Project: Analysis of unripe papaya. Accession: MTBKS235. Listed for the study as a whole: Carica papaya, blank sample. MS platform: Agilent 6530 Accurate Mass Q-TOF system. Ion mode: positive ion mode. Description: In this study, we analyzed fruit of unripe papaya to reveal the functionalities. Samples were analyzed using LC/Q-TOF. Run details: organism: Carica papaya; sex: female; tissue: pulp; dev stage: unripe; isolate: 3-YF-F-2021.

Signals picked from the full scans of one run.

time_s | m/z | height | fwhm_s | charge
2148 | 291.194 | 1.7e4 | 7 | -
2148 | 265.251 | 4.8e3 | 7 | -
2148 | 179.069 | 1.9e4 | 10 | 1
2149 | 172.132 | 6.6e3 | 9 | 1
2152 | 490.397 | 4.5e3 | 28 | -
2154 | 488.392 | 6.5e4 | 28 | 1
2155 | 429.370 | 5.3e3 | 9 | 1
2156 | 327.251 | 7.0e3 | 26 | -
2158 | 544.453 | 5.7e3 | 16 | -
2167 | 419.313 | 7.7e4 | 49 | 1
2168 | 270.278 | 1.4e4 | 6 | 1
2188 | 554.172 | 7.1e3 | 5 | 1
2188 | 371.099 | 5.8e3 | 6 | 1
2193 | 496.417 | 4.9e3 | 7 | -
2199 | 417.365 | 4.3e3 | 7 | -
2199 | 226.179 | 2.6e4 | 7 | -
2199 | 228.194 | 1.3e4 | 7 | -
2200 | 444.379 | 7.2e3 | 8 | -
2203 | 408.364 | 6.2e3 | 7 | -
2205 | 364.340 | 5.1e3 | 8 | -
2207 | 432.192 | 4.3e3 | 5 | 1
2209 | 452.375 | 9.1e3 | 21 | -
2210 | 435.344 | 4.4e3 | 13 | 1
2217 | 227.181 | 4.5e3 | 8 | -
2217 | 229.198 | 5.2e3 | 8 | -
2218 | 244.189 | 2.4e4 | 7 | -
2218 | 444.379 | 9.0e3 | 8 | 1
2218 | 228.194 | 3.4e4 | 7 | -
2218 | 226.179 | 2.3e4 | 7 | -
2219 | 417.364 | 5.4e3 | 7 | -
2225 | 658.520 | 5.1e3 | 32 | -
2231 | 593.273 | 4.9e3 | 6 | 1
2243 | 758.218 | 9.3e3 | 91 | 1
2246 | 121.051 | 8.8e3 | 1 | -
2248 | 121.051 | 1.0e4 | 1 | -
2250 | 415.043 | 7.2e3 | 1 | -
2255 | 121.051 | 7.7e3 | 1 | -
2266 | 759.217 | 6.7e3 | 1 | -
2266 | 239.128 | 4.3e3 | 100 | -
2267 | 922.010 | 6.1e3 | 1 | -
2268 | 284.294 | 6.1e4 | 7 | 1
2270 | 228.195 | 4.3e3 | 42 | 1
2280 | 363.252 | 8.2e3 | 8 | 1
2286 | 776.228 | 4.5e3 | 13 | -
2288 | 310.309 | 8.8e3 | 8 | 1
2289 | 359.313 | 5.1e3 | 7 | -
2298 | 936.656 | 9.9e3 | 26 | 1
2301 | 629.193 | 4.8e3 | 7 | -
2303 | 628.191 | 7.9e3 | 6 | -
2308 | 926.264 | 1.8e4 | 27 | -
2309 | 927.263 | 1.1e4 | 25 | -
2310 | 924.264 | 2.3e4 | 26 | 1
2310 | 928.262 | 6.5e3 | 26 | -
2329 | 510.412 | 1.2e4 | 20 | 1
2333 | 640.582 | 4.7e3 | 12 | 1
2348 | 742.578 | 7.7e3 | 16 | -
2349 | 724.568 | 4.3e3 | 16 | -
2351 | 955.611 | 5.1e3 | 14 | 1
2351 | 743.581 | 4.3e3 | 15 | -
2353 | 954.607 | 8.7e3 | 14 | -
2364 | 678.432 | 2.0e4 | 13 | -
2364 | 735.481 | 1.3e4 | 13 | -
2364 | 708.472 | 5.7e3 | 13 | 1
2365 | 679.436 | 5.1e3 | 13 | 1
2365 | 677.428 | 4.6e4 | 13 | -
2365 | 778.501 | 4.9e3 | 13 | -
2366 | 736.487 | 7.3e3 | 13 | -
2366 | 777.492 | 7.4e3 | 14 | -
2382 | 1194.808 | 6.2e3 | 21 | -
2383 | 934.639 | 1.7e4 | 23 | 1
2384 | 1195.812 | 5.0e3 | 21 | 1
2397 | 758.216 | 1.1e4 | 179 | -
2398 | 760.215 | 6.9e3 | 179 | -
2399 | 759.217 | 9.0e3 | 177 | -
2400 | 607.287 | 1.2e4 | 8 | 1
2407 | 371.313 | 1.2e4 | 7 | 1
2407 | 531.405 | 4.6e3 | 13 | -
2416 | 279.157 | 1.1e4 | 10 | -
2416 | 167.033 | 4.7e3 | 9 | -
2417 | 429.238 | 5.1e3 | 9 | 1
2417 | 185.116 | 4.3e3 | 16 | -
2417 | 391.282 | 3.6e5 | 9 | 1
2417 | 149.022 | 3.8e4 | 9 | -
2417 | 449.339 | 5.5e3 | 19 | 1
2417 | 960.655 | 6.1e3 | 22 | -
2418 | 113.132 | 6.9e3 | 9 | -
2418 | 422.324 | 4.8e3 | 11 | -
2418 | 429.381 | 4.4e3 | 16 | -
2419 | 427.375 | 7.6e4 | 18 | 1
2419 | 444.402 | 2.7e4 | 16 | 1
2421 | 458.417 | 5.7e3 | 23 | -
2425 | 485.427 | 7.5e3 | 26 | -
2447 | 702.208 | 6.8e3 | 9 | 1
2447 | 538.160 | 5.2e3 | 19 | -
2449 | 536.162 | 1.3e4 | 19 | 1
2456 | 568.453 | 6.4e3 | 29 | -
2470 | 516.422 | 2.0e4 | 19 | 1
2470 | 338.340 | 7.8e4 | 11 | 1
2474 | 530.438 | 4.5e3 | 19 | -
2484 | 759.568 | 4.1e4 | 23 | -
2485 | 760.570 | 1.1e4 | 26 | -
2487 | 758.565 | 8.8e4 | 26 | -
2487 | 775.562 | 6.7e3 | 21 | -
2488 | 774.559 | 1.5e4 | 20 | -
2489 | 800.574 | 4.9e3 | 25 | -
2495 | 879.573 | 4.8e3 | 22 | -
2495 | 575.500 | 8.5e3 | 17 | -
2497 | 878.570 | 8.6e3 | 22 | -
2497 | 780.546 | 6.7e3 | 33 | -
2497 | 796.530 | 5.8e3 | 36 | -
2549 | 127.072 | 1.0e4 | 141 | -
2556 | 225.987 | 4.3e3 | 16 | -
2558 | 110.008 | 2.5e4 | 28 | -
2558 | 223.988 | 1.2e4 | 19 | -
2559 | 151.034 | 1.4e4 | 28 | -
2559 | 127.023 | 1.2e4 | 25 | -
2560 | 168.049 | 7.1e3 | 25 | -
2560 | 182.961 | 7.2e3 | 21 | -
2560 | 111.010 | 5.5e3 | 22 | -
2560 | 112.007 | 5.2e3 | 21 | -
2569 | 182.964 | 4.6e3 | 2 | -
2570 | 198.939 | 5.8e3 | 32 | -
2575 | 143.000 | 6.8e3 | 34 | -
2576 | 84.960 | 9.2e3 | 41 | -
2578 | 125.986 | 1.2e4 | 39 | -
2621 | 103.955 | 4.9e3 | 82 | -
2623 | 144.981 | 4.3e3 | 53 | -
2650 | 127.024 | 5.2e3 | 27 | -
2664 | 141.958 | 9.6e3 | 71 | -
2674 | 127.026 | 4.4e3 | 3 | -
2674 | 125.987 | 4.4e3 | 3 | -
